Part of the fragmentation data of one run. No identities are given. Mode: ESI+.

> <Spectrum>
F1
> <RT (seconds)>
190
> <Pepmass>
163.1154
peak_mz  Int.
105.024  553
121.095  510
128.048  489
140.063  701
145.111  383
149.056  999
$$$$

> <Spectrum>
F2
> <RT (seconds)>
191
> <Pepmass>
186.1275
peak_mz  Int.
123.116  52
127.092  160
139.106  63
145.101  301
147.092  57
163.001  67
163.114  999
163.935  53
181.125  224
186.131  195
$$$$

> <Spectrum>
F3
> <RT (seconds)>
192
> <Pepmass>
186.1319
peak_mz  Int.
75.021  195
89.039  86
127.088  260
144.992  94
163.000  83
163.114  999
164.112  139
181.126  493
182.123  91
186.128  279
$$$$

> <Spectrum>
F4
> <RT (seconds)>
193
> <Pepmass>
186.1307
peak_mz  Int.
75.019  85
107.049  141
127.088  156
135.076  97
145.103  339
145.924  88
146.099  147
163.113  999
181.124  209
186.132  389
$$$$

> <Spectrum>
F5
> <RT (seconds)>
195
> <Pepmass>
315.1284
peak_mz  Int.
105.034  44
149.057  999
150.067  155
209.941  61
232.985  68
237.144  51
254.141  55
256.058  61
278.102  47
298.155  49
$$$$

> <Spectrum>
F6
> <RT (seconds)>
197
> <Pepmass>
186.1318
peak_mz  Int.
120.011  109
127.096  195
142.999  90
143.995  84
144.961  93
145.107  484
163.085  84
163.114  999
181.126  258
186.132  704
$$$$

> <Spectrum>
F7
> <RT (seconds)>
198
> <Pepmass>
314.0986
peak_mz  Int.
85.026  36
98.092  33
149.058  999
150.058  44
153.126  70
227.012  36
255.154  55
282.121  43
284.136  37
314.098  461
$$$$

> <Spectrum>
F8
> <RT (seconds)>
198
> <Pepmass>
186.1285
peak_mz  Int.
75.021  90
123.056  49
127.090  70
145.103  283
163.115  999
164.063  56
164.117  83
165.112  56
181.125  209
186.130  319
$$$$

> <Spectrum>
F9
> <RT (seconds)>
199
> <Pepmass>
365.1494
peak_mz  Int.
139.950  304
227.901  304
253.091  206
269.831  239
271.077  239
271.121  413
286.116  228
286.149  999
341.225  391
344.969  315
$$$$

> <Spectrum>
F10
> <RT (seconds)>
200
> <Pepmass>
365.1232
peak_mz  Int.
158.911  140
210.976  164
243.121  152
265.173  177
286.148  999
287.156  317
303.013  164
331.193  146
340.903  164
342.181  140
$$$$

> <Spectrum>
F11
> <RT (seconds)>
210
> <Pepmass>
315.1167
peak_mz  Int.
109.089  60
149.057  999
150.061  115
151.059  65
193.009  65
212.931  90
213.006  110
234.889  80
288.054  67
288.936  72
$$$$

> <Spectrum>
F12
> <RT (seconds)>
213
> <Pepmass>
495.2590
peak_mz  Int.
180.060  70
192.955  59
197.954  57
255.208  112
260.982  57
263.030  61
273.220  110
319.228  999
320.233  182
337.242  91
$$$$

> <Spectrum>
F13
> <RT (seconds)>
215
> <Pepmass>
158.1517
peak_mz  Int.
102.085  61
117.955  69
125.004  148
133.973  47
135.938  50
140.001  42
158.153  999
$$$$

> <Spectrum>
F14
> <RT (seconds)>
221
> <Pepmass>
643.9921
peak_mz  Int.
156.981  403
268.912  911
300.217  473
332.108  491
334.105  578
502.820  438
526.757  508
536.043  473
564.531  421
640.997  999
$$$$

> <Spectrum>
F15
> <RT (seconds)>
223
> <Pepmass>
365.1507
peak_mz  Int.
195.041  832
227.087  610
228.861  638
262.888  860
281.071  610
293.117  777
300.738  916
300.847  666
303.074  638
311.902  999
$$$$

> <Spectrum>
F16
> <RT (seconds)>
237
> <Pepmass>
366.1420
peak_mz  Int.
231.952  749
243.093  721
248.137  500
269.184  583
275.159  777
285.910  527
299.192  721
300.872  999
321.143  749
344.038  555
$$$$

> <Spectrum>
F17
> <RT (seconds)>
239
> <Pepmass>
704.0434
peak_mz  Int.
103.043  112
179.021  93
280.887  90
394.824  118
529.774  102
585.388  106
622.022  112
644.011  999
645.018  131
667.091  109
$$$$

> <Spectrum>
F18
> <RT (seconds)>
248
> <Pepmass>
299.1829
peak_mz  Int.
135.116  59
166.128  49
199.106  57
220.042  40
248.952  40
250.141  59
265.159  34
274.913  38
299.185  999
$$$$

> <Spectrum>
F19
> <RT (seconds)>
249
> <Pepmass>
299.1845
peak_mz  Int.
164.043  111
195.139  88
246.968  75
274.991  88
280.947  55
299.185  999
$$$$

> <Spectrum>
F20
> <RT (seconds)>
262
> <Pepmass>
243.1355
peak_mz  Int.
165.124  59
178.997  92
200.119  59
220.093  98
226.177  115
226.209  68
243.136  999
$$$$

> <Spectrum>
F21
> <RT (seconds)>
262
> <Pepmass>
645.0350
peak_mz  Int.
168.937  555
352.975  666
353.162  666
366.790  721
375.206  555
428.118  638
442.791  777
468.858  583
562.961  999
610.203  611
$$$$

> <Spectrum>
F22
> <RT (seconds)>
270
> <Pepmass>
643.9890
peak_mz  Int.
243.082  604
281.249  906
337.109  999
352.096  767
400.012  813
447.009  557
536.999  674
566.951  651
568.014  604
597.964  651
$$$$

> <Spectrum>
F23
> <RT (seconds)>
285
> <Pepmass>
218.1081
peak_mz  Int.
131.971  822
134.963  470
148.111  793
159.961  676
176.937  470
177.951  617
186.014  911
194.101  852
195.048  999
202.136  588
$$$$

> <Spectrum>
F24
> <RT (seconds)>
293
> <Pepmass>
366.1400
peak_mz  Int.
168.068  158
198.859  193
225.868  158
243.105  210
249.180  158
306.239  193
366.139  999
$$$$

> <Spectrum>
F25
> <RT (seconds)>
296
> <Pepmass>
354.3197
peak_mz  Int.
143.080  92
253.271  118
259.866  89
313.293  305
314.286  165
321.285  80
331.306  999
331.736  86
332.309  102
354.318  535
$$$$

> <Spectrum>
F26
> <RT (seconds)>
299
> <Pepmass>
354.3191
peak_mz  Int.
75.021  153
117.066  292
279.227  105
295.270  102
295.300  116
313.287  150
314.289  126
331.302  999
349.313  122
354.323  262
$$$$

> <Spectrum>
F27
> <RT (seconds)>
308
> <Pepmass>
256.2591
peak_mz  Int.
111.113  758
134.965  620
164.922  620
165.950  620
194.995  999
205.018  551
233.970  827
$$$$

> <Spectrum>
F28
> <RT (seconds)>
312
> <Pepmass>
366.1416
peak_mz  Int.
207.135  204
211.969  184
233.227  175
262.210  271
291.232  223
366.142  999
$$$$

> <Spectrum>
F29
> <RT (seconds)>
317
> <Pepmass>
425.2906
peak_mz  Int.
198.855  71
235.132  52
267.111  82
325.150  54
341.179  63
365.144  47
379.261  59
422.899  45
423.279  56
425.286  999
$$$$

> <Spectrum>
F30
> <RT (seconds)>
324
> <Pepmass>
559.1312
peak_mz  Int.
223.064  31
224.067  41
225.060  32
299.063  24
355.069  31
356.075  33
372.103  25
373.108  29
374.111  31
559.132  999
$$$$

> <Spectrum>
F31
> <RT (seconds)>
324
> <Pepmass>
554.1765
peak_mz  Int.
223.062  457
224.067  285
225.044  274
285.010  309
299.063  334
355.071  749
356.070  346
371.101  999
372.105  497
551.635  237
$$$$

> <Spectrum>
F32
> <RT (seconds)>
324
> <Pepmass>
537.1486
peak_mz  Int.
223.066  480
266.999  197
285.013  283
299.058  413
355.071  999
356.073  645
357.070  244
371.102  883
372.103  364
373.085  208
$$$$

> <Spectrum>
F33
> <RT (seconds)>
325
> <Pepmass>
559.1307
peak_mz  Int.
223.062  28
225.060  48
301.061  23
356.068  36
357.066  47
372.109  67
373.093  23
374.105  23
375.095  23
559.131  999
$$$$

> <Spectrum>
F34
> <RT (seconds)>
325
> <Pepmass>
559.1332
peak_mz  Int.
223.065  26
224.072  33
287.017  27
300.066  24
355.069  68
357.071  29
374.097  27
399.269  34
509.320  24
559.132  999
$$$$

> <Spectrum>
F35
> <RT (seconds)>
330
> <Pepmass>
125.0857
peak_mz  Int.
116.969  999
$$$$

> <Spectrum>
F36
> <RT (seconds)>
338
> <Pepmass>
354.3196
peak_mz  Int.
77.003  143
117.071  256
131.086  201
135.082  152
251.078  114
295.279  208
313.293  298
331.303  999
332.308  480
354.316  422
$$$$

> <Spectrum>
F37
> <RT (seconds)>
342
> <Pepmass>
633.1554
peak_mz  Int.
223.065  99
227.041  71
299.107  73
357.039  79
357.074  114
358.083  73
359.062  73
373.107  170
447.122  75
633.150  999
$$$$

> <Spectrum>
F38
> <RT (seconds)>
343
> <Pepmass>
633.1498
peak_mz  Int.
223.064  67
297.084  45
355.074  59
356.073  49
357.065  80
371.105  57
373.101  102
374.099  44
447.124  61
633.149  999
$$$$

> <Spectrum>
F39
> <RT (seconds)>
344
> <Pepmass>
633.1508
peak_mz  Int.
223.065  64
225.059  67
356.077  79
357.070  108
358.074  40
371.098  53
372.101  89
373.100  117
374.102  50
633.150  999
$$$$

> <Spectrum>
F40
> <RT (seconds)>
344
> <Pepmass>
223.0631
peak_mz  Int.
156.984  165
177.959  252
182.950  252
184.891  181
187.148  205
190.010  244
200.969  299
207.031  260
208.013  189
223.065  999
$$$$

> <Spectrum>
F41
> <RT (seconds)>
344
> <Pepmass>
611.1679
peak_mz  Int.
223.062  549
285.010  271
355.071  970
356.070  309
357.072  374
359.029  256
371.100  999
372.105  779
373.097  290
445.122  393
$$$$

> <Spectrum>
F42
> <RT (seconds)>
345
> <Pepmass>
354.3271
peak_mz  Int.
75.019  121
77.002  98
107.051  132
117.069  205
147.083  160
254.298  112
313.300  241
314.300  84
331.304  999
332.302  556
$$$$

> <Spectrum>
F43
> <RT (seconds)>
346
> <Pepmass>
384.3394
peak_mz  Int.
135.115  652
176.992  565
179.068  478
195.170  565
205.116  695
236.121  478
242.920  521
265.100  500
327.088  890
338.346  999
$$$$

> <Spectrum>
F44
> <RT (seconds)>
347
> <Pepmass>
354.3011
peak_mz  Int.
77.000  156
96.089  102
111.062  112
131.086  143
132.086  107
231.007  137
314.296  145
331.304  999
332.303  228
333.305  104
$$$$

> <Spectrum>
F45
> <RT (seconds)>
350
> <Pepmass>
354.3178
peak_mz  Int.
77.001  100
103.058  100
113.070  98
117.068  100
293.219  90
313.296  520
331.305  999
332.309  398
349.314  169
354.319  716
$$$$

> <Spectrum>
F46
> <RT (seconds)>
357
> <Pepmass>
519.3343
peak_mz  Int.
192.881  92
235.052  95
291.115  284
292.130  100
347.178  712
348.176  139
403.243  540
459.307  999
460.308  328
481.298  164
$$$$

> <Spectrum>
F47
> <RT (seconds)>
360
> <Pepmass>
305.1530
peak_mz  Int.
116.960  322
234.890  677
245.888  322
250.900  569
254.904  451
280.897  999
281.898  333
282.900  515
284.042  247
298.899  311
$$$$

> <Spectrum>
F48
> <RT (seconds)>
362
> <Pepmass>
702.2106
peak_mz  Int.
223.062  278
285.010  173
299.060  262
355.070  377
359.029  214
371.103  999
372.103  330
429.091  363
445.121  372
446.122  204
$$$$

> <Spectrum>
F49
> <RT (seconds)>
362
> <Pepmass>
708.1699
peak_mz  Int.
223.067  162
225.062  75
285.008  68
299.072  71
337.109  65
359.065  81
371.092  63
432.093  76
447.118  111
708.164  999
$$$$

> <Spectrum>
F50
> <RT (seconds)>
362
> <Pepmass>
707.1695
peak_mz  Int.
223.059  63
225.042  52
355.071  50
357.069  80
371.100  77
372.102  76
373.100  102
374.099  71
447.121  78
707.169  999
$$$$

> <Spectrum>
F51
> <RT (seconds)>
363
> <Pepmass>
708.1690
peak_mz  Int.
225.057  76
287.014  70
337.104  107
356.070  65
357.083  82
361.030  89
372.103  103
374.105  82
448.123  72
708.173  999
$$$$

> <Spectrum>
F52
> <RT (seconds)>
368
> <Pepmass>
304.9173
peak_mz  Int.
211.888  363
234.893  352
236.895  352
262.999  272
264.881  375
272.920  261
280.895  999
283.190  318
298.911  454
303.146  829
$$$$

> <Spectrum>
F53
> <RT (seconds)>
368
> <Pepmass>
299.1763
peak_mz  Int.
133.086  559
150.995  439
233.894  999
239.976  359
240.953  420
241.875  679
243.862  519
253.038  399
256.929  599
277.872  399
$$$$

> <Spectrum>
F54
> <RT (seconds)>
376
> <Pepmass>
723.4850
peak_mz  Int.
495.268  116
551.329  187
552.331  97
607.388  372
608.389  161
663.452  999
664.454  433
685.435  448
686.437  153
687.445  116
$$$$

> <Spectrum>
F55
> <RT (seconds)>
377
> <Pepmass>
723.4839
peak_mz  Int.
383.146  163
495.261  232
496.271  124
551.323  399
607.391  331
608.400  284
663.451  999
664.456  620
685.438  321
686.434  221
$$$$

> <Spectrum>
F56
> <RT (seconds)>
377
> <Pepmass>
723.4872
peak_mz  Int.
439.207  123
495.269  129
551.328  279
552.333  108
607.390  398
608.396  142
663.455  999
664.456  510
665.464  204
685.436  289
$$$$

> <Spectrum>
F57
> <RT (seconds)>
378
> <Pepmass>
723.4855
peak_mz  Int.
495.266  126
496.271  55
551.330  211
552.331  72
607.392  301
608.396  134
663.455  999
664.457  471
665.458  123
685.435  279
$$$$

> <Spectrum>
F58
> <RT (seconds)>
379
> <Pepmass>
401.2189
peak_mz  Int.
352.680  999
353.180  330
353.683  281
354.176  304
357.999  232
367.995  397
368.994  198
378.004  311
379.004  283
399.304  214
$$$$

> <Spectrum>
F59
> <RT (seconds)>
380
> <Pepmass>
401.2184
peak_mz  Int.
352.681  999
353.184  293
353.676  366
354.177  190
357.995  205
360.195  175
367.997  590
378.007  633
387.007  261
389.715  195
$$$$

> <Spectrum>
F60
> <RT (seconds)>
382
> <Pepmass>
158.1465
peak_mz  Int.
115.959  999
117.958  480
132.988  171
135.970  158
$$$$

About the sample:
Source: Homo sapiens
Acquired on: maXis
Study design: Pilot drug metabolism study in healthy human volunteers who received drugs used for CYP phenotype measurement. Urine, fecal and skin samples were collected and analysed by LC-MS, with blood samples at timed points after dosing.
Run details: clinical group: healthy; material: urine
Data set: DrugMetabolism
Tags: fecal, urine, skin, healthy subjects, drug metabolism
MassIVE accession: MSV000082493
